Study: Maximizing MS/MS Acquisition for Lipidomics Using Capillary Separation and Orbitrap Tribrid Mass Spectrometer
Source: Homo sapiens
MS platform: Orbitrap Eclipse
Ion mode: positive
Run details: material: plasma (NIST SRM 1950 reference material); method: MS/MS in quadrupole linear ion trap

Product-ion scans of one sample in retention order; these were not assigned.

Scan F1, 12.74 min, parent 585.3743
         m/z     Relative
=========================
     101.932           21
     119.061           36
     123.038           57
     133.144           20
     184.194           29
     202.152           43
     216.111           33
     237.300           23
     255.091           33
     284.075          100
     371.289           23
     385.090           29
     385.653           26
     402.326           24
     411.080           22
     436.264           23
     437.143           42
     475.182           21
     485.094           21
     525.289           52
     543.165           19
     567.465           48

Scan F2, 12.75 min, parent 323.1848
         m/z     Relative
=========================
      56.938           61
      68.973           23
      81.000           22
      95.089           27
      98.976          100
     109.114           27
     110.943           27
     121.109           26
     123.092           67
     133.058           58
     135.019           27
     139.175           21
     148.963           22
     151.028           23
     197.103           26
     249.097           25
     263.100           23
     267.051           23
     277.131           32
     287.236           22
     305.002           30
     305.357           36

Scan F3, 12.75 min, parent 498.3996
         m/z     Relative
=========================
      89.124           84
     102.045           21
     122.980           75
     133.117           57
     177.135           37
     183.968           30
     202.147           44
     227.042           23
     283.146          100
     283.985           31
     285.144           40
     334.791           21
     359.822           19
     412.234           20
     422.945           18
     425.684           19
     426.905           26
     438.325           18
     445.364           38
     480.334           29
     481.689           18
     485.321           32

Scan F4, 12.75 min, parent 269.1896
         m/z     Relative
=========================
      57.030           20
      69.031           17
      70.948            7
      81.061           10
      83.061           11
      85.061            7
      95.034           10
      97.107           10
      99.100          100
     109.078           22
     111.089            5
     121.158            9
     123.050           14
     125.097            6
     135.170            7
     137.080            7
     149.106            7
     153.023            4
     181.040            7
     209.115           10
     213.081            9
     251.209            6

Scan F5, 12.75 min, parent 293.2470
         m/z     Relative
=========================
      57.001            9
      58.988            4
      69.013            4
      95.119            6
     101.015           30
     102.024            5
     105.105            4
     109.081            4
     120.982            6
     123.020          100
     131.043            3
     133.058            4
     134.988            4
     149.020            9
     175.078            4
     193.111            4
     197.081           20
     202.056            6
     219.070            6
     229.160            4
     237.110            6
     246.981            4

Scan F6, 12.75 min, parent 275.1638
         m/z     Relative
=========================
      54.913            4
      68.968            4
      71.092            4
      80.982            4
      85.095            7
      95.037            8
     105.072          100
     121.055            7
     123.100            6
     135.064            5
     159.063            5
     165.093            5
     173.130            5
     174.983           13
     187.091            7
     196.936           52
     201.254            5
     215.119            6
     219.081            6
     229.146            5
     257.050           18
     275.160           85

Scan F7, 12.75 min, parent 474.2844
         m/z     Relative
=========================
      59.990            6
      72.994            2
      81.029            2
      83.073            2
      95.128            2
     111.113            4
     119.134          100
     120.107           48
     123.098            6
     129.039            4
     133.017           10
     134.073            5
     134.997            5
     136.067            3
     189.043            5
     202.153            4
     311.305            2
     327.127            2
     435.270            2
     457.254            2
     458.171            3
     458.519            3

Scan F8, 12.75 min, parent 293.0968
         m/z     Relative
=========================
      57.001           18
     101.041            3
     102.063            3
     122.936           10
     123.997            6
     137.182            2
     151.025            2
     156.927            2
     161.145           28
     163.010            2
     165.090           18
     171.089            4
     174.972            6
     179.003            7
     203.132           27
     221.124          100
     231.015            2
     235.949            3
     236.252            3
     238.201            2
     276.081            4
     277.007            3

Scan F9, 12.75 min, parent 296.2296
         m/z     Relative
=========================
      56.984           14
      58.076            4
      59.020            7
      72.934           23
      74.010            9
      85.031            5
      86.949            7
      91.033           23
      92.081            9
      95.117            6
      96.959            4
     100.957            4
     133.060            9
     134.063            9
     141.139            4
     193.951            4
     222.121            6
     225.063           42
     226.050          100
     226.826            8
     228.039           16
     278.239           10

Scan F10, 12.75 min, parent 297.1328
         m/z     Relative
=========================
      56.989            7
      68.996            8
      71.040            4
      72.992            6
      81.039            8
      83.005            5
      85.078            4
      91.069            5
      95.035            4
      97.034            5
     107.120            4
     109.088            3
     111.051            3
     123.070            5
     133.096          100
     135.102            4
     151.121            3
     225.146            7
     226.983           19
     279.216            5
     281.065            4
     283.000            4

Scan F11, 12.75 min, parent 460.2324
         m/z     Relative
=========================
      91.044           19
     120.026           45
     123.089           22
     128.950           18
     135.043          100
     148.975           25
     149.988           19
     166.971           25
     168.022           18
     216.079           36
     221.014           25
     222.067           23
     224.966           31
     226.177           28
     238.970           21
     240.092           34
     246.125           30
     281.189           19
     298.995           23
     300.068           46
     443.271           22
     460.236           99

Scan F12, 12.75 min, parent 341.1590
         m/z     Relative
=========================
      54.928           13
      70.989            3
      72.968           41
      81.006            4
      83.022            4
      85.069            2
      90.970           36
      95.029            2
      99.118          100
     109.115            3
     123.064            4
     133.122            2
     145.009            2
     173.103            2
     177.097            8
     202.093            2
     229.076            3
     269.118            3
     295.110            3
     299.111            3
     323.160            6
     324.925           20
